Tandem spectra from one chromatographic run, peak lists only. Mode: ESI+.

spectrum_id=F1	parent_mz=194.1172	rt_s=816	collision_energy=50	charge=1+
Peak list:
58.0618	0.06
58.0649	0.29
107.0497	0.30
135.0440	1.00
194.1174	0.62
$$$$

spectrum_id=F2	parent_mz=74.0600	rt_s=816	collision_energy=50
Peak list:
46.0651	1.00
74.0602	0.09
$$$$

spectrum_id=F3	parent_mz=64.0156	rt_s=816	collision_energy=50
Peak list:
57.2677	1.00
$$$$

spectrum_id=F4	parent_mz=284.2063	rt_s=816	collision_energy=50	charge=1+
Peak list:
68.9513	0.83
82.5167	1.00
94.6298	0.80
114.8935	0.79
213.0935	0.86
$$$$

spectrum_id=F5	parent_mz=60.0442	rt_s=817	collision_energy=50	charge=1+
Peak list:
42.0337	0.03
43.0178	0.37
60.0444	1.00
$$$$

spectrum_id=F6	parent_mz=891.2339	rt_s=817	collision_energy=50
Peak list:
404.1609	0.34
425.2674	0.39
553.3114	0.39
627.9880	0.39
654.3571	1.00
767.4361	0.63
768.4333	0.42
862.4471	0.45
864.4533	0.48
$$$$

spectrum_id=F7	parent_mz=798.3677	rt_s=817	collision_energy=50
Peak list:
84.0805	0.53
86.0966	0.39
110.0716	1.00
145.9114	0.31
213.1644	0.33
382.4164	0.36
395.2687	0.33
443.7907	0.37
$$$$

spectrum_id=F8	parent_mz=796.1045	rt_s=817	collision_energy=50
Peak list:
110.0709	1.00
146.0070	0.67
325.8560	0.60
531.7726	0.68
546.7154	0.58
656.7269	0.72
660.9803	0.75
792.8313	0.74
$$$$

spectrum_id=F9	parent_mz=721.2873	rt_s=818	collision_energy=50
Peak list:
84.0808	0.64
86.0963	0.30
110.0716	1.00
114.0121	0.35
242.1302	0.32
292.7693	0.32
$$$$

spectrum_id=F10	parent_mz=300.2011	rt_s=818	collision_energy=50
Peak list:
118.9563	0.91
177.8192	1.00
215.2452	0.93
226.0505	0.99
286.0102	0.92
$$$$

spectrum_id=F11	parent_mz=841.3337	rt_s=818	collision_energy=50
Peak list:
466.2677	0.47
539.2289	0.46
553.3077	0.51
554.2994	0.47
654.3579	0.99
749.4453	0.45
750.4334	0.44
767.4505	1.00
$$$$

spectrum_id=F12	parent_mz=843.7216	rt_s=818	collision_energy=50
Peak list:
409.9854	1.00
$$$$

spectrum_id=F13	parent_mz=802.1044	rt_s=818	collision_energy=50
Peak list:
84.0806	0.59
86.0962	0.63
110.0715	1.00
110.8799	0.58
117.0263	0.67
129.9724	0.57
230.8278	0.60
353.6627	0.53
612.1197	0.54
$$$$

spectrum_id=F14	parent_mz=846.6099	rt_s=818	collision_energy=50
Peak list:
1158.0710	1.00
1189.0587	0.95
$$$$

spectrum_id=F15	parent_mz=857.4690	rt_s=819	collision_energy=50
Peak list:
2698.2891	1.00
3017.6687	0.86
$$$$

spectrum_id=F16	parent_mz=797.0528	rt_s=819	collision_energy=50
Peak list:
797.0998	0.83
5627.2920	1.00
$$$$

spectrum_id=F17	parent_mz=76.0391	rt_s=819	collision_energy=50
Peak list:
53.7092	0.46
69.6159	0.50
76.0393	1.00
$$$$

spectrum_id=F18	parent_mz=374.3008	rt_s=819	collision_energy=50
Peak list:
92.8831	1.00
140.1600	0.82
168.9350	0.91
180.0208	0.87
205.1489	0.88
$$$$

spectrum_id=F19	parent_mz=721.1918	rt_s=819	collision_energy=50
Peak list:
84.0808	0.76
86.0966	0.45
102.9970	0.27
110.0714	1.00
120.0811	0.39
137.8938	0.36
297.1036	0.35
$$$$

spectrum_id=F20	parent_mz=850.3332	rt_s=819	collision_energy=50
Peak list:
110.0714	1.00
120.0815	0.36
238.1554	0.26
304.2760	0.27
318.1306	0.25
655.8616	0.31
746.8190	0.31
759.7979	0.32
$$$$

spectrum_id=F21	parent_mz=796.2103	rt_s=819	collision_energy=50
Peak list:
84.0804	0.73
110.0711	1.00
317.2164	0.58
325.8308	0.65
415.8519	0.60
662.1687	0.55
$$$$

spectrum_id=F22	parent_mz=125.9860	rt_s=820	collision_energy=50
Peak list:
84.9598	0.37
108.0446	1.00
$$$$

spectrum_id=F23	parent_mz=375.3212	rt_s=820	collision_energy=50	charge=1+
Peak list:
63.5511	0.81
81.4842	0.94
125.6575	0.90
126.5946	1.00
152.4987	0.82
169.4134	0.80
240.2513	0.95
$$$$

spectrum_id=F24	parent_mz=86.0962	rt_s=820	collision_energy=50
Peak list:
86.0966	1.00
$$$$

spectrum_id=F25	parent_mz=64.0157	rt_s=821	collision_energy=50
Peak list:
41.1993	0.78
41.4326	0.94
42.6190	0.89
42.8434	0.85
46.3708	0.80
47.8369	0.87
48.7930	0.80
49.6183	0.80
50.5277	0.88
52.3186	0.86
53.2915	0.89
53.4133	0.85
53.5883	1.00
56.7827	0.82
61.0666	0.79
61.3923	0.87
62.3110	0.88
$$$$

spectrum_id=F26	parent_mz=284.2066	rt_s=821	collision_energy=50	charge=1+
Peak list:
56.8212	0.89
66.6264	0.85
94.3502	1.00
114.5452	0.83
196.8004	0.80
261.5659	0.83
269.4843	0.85
$$$$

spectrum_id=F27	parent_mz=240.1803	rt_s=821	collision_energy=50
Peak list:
59.6280	1.00
101.2337	0.99
$$$$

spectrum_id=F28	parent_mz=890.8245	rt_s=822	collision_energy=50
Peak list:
437.3967	0.44
553.3068	0.56
654.3565	0.94
729.4103	0.47
767.4416	1.00
768.4406	0.53
772.9213	0.59
$$$$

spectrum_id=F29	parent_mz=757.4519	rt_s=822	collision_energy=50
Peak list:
467.9171	1.00
505.0237	0.88
$$$$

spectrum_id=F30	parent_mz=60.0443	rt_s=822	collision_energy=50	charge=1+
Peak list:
42.0337	0.02
43.0178	0.34
60.0443	1.00
$$$$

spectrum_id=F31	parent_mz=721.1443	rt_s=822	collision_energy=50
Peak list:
84.0807	0.73
86.0965	0.37
110.0714	1.00
120.0809	0.37
383.8451	0.36
566.4728	0.32
592.7795	0.33
$$$$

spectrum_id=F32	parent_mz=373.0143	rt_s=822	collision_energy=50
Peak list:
61.7723	0.65
63.6729	0.77
63.7410	0.66
66.5509	0.69
228.4303	1.00
$$$$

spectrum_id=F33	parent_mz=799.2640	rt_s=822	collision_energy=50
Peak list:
541.6813	1.00
$$$$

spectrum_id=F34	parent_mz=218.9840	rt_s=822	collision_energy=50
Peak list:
97.9718	1.00
98.1609	0.87
$$$$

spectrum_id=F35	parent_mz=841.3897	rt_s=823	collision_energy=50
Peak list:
699.8828	1.00
767.4388	0.89
$$$$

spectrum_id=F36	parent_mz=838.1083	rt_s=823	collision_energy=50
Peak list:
89.9031	0.81
226.9520	0.88
338.0706	0.95
343.6615	1.00
344.7101	0.85
425.1298	0.96
489.7529	0.89
493.2740	0.90
$$$$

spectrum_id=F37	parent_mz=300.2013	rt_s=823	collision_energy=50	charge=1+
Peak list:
69.0773	0.91
80.1493	0.85
82.5056	0.93
91.0958	0.87
105.6287	0.90
110.4023	0.85
163.5443	1.00
$$$$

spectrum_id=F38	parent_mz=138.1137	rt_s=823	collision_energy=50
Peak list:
49.4306	0.04
59.2757	0.04
61.7122	0.04
67.3113	0.04
69.2720	0.04
74.0785	1.00
112.2412	0.04
115.6982	0.04
121.0873	0.37
135.4380	0.04
$$$$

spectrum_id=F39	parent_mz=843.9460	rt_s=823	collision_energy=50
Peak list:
1561.6691	1.00
1883.3625	1.00
$$$$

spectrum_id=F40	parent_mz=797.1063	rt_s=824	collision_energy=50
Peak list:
806.7142	0.78
933.4290	0.74
3154.0811	0.71
4453.2031	0.78
4985.4663	1.00
$$$$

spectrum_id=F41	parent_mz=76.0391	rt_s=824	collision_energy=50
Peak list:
76.0392	1.00
$$$$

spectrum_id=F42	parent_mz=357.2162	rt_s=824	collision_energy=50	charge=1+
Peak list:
58.0652	0.53
106.9320	0.12
168.0692	0.44
225.1275	1.00
$$$$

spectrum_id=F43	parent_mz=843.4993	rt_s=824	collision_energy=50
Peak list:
467.5587	0.91
493.0598	0.84
520.8387	0.97
531.1399	0.94
583.9981	0.89
632.9449	1.00
651.6677	0.99
659.6416	0.79
693.3817	0.94
724.6363	0.96
741.5291	0.77
772.9278	0.82
828.8914	0.89
$$$$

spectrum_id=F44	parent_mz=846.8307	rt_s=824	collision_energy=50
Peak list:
110.0710	1.00
120.0815	0.20
188.1770	0.15
497.9339	0.18
$$$$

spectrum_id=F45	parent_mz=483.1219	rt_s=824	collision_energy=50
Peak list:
66.0975	0.88
121.8266	0.93
162.3297	1.00
228.4153	1.00
$$$$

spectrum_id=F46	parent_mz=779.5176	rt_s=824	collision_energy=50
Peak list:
110.0711	0.85
119.9081	0.78
129.1019	1.00
474.3712	0.67
587.4809	0.76
777.6318	0.69
$$$$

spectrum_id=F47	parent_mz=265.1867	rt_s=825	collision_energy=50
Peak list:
54.5697	0.89
70.2638	0.87
154.0997	0.89
197.1865	1.00
$$$$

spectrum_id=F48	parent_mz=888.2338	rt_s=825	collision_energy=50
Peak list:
137.2347	0.83
146.1679	0.85
172.7083	0.86
197.6839	1.00
295.6850	0.92
$$$$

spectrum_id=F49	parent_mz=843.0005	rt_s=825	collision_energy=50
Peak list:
110.0713	1.00
120.0809	0.24
129.1028	0.31
570.5095	0.10
$$$$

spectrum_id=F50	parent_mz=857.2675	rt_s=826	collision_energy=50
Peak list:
761.5992	1.00
$$$$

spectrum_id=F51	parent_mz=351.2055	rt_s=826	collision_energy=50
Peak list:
67.0500	0.58
157.1342	0.67
160.1026	0.40
167.9688	0.46
280.2123	0.43
351.2069	1.00
$$$$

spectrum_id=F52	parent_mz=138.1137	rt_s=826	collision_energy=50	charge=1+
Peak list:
41.7831	0.40
92.1105	1.00
94.4600	0.34
98.0963	0.58
111.0914	0.63
113.1949	0.35
128.3631	0.38
$$$$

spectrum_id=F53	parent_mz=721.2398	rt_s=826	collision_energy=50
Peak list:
84.0810	1.00
86.0963	0.94
102.9469	0.53
110.0717	0.88
213.0813	0.65
330.3990	0.54
363.8319	0.53
380.6959	0.55
$$$$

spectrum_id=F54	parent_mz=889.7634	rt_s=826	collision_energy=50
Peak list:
110.0717	1.00
129.1017	0.20
392.9592	0.20
432.3876	0.16
510.7219	0.17
698.8792	0.20
$$$$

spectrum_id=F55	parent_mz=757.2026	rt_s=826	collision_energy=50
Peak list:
706.2206	0.83
732.7224	1.00
$$$$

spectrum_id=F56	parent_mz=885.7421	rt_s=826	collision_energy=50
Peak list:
94.1133	0.48
110.0712	1.00
111.9208	0.43
120.0807	0.53
152.1874	0.41
637.9079	0.38
$$$$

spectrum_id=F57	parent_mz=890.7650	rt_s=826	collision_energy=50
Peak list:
400.1602	0.43
524.2433	0.53
553.3157	0.61
654.3561	0.47
655.3579	0.60
767.4429	1.00
768.4391	0.69
877.2197	0.50
$$$$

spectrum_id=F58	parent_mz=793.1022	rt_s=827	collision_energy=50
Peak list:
211.9987	0.95
212.0250	0.87
225.8447	0.85
428.6691	1.00
$$$$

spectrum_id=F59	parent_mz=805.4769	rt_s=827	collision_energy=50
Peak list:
86.0963	0.95
110.0712	1.00
121.0508	0.58
255.9117	0.58
397.2712	0.62
473.3663	0.63
$$$$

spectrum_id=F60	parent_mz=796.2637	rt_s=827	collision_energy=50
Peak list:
86.0966	0.44
98.4569	0.30
100.5521	0.34
110.0715	1.00
119.1685	0.37
152.4270	0.36
228.4229	0.47
$$$$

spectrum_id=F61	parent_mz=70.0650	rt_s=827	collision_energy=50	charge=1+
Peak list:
43.0541	0.01
70.0651	1.00
$$$$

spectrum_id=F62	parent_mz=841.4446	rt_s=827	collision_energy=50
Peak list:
467.1894	0.47
488.9643	0.40
568.0610	0.35
634.3515	0.44
654.3589	0.93
660.5159	0.34
767.4492	1.00
$$$$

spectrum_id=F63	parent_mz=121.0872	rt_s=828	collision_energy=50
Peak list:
74.0784	1.00
80.0950	0.10
80.9014	0.08
121.0875	0.26
$$$$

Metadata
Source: Homo sapiens (uninfected)
MS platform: Thermo Orbitrap Exploris 240
Dose: 41 µM
Time: 12 h
Material: red blood cells
Health: uninfected
Run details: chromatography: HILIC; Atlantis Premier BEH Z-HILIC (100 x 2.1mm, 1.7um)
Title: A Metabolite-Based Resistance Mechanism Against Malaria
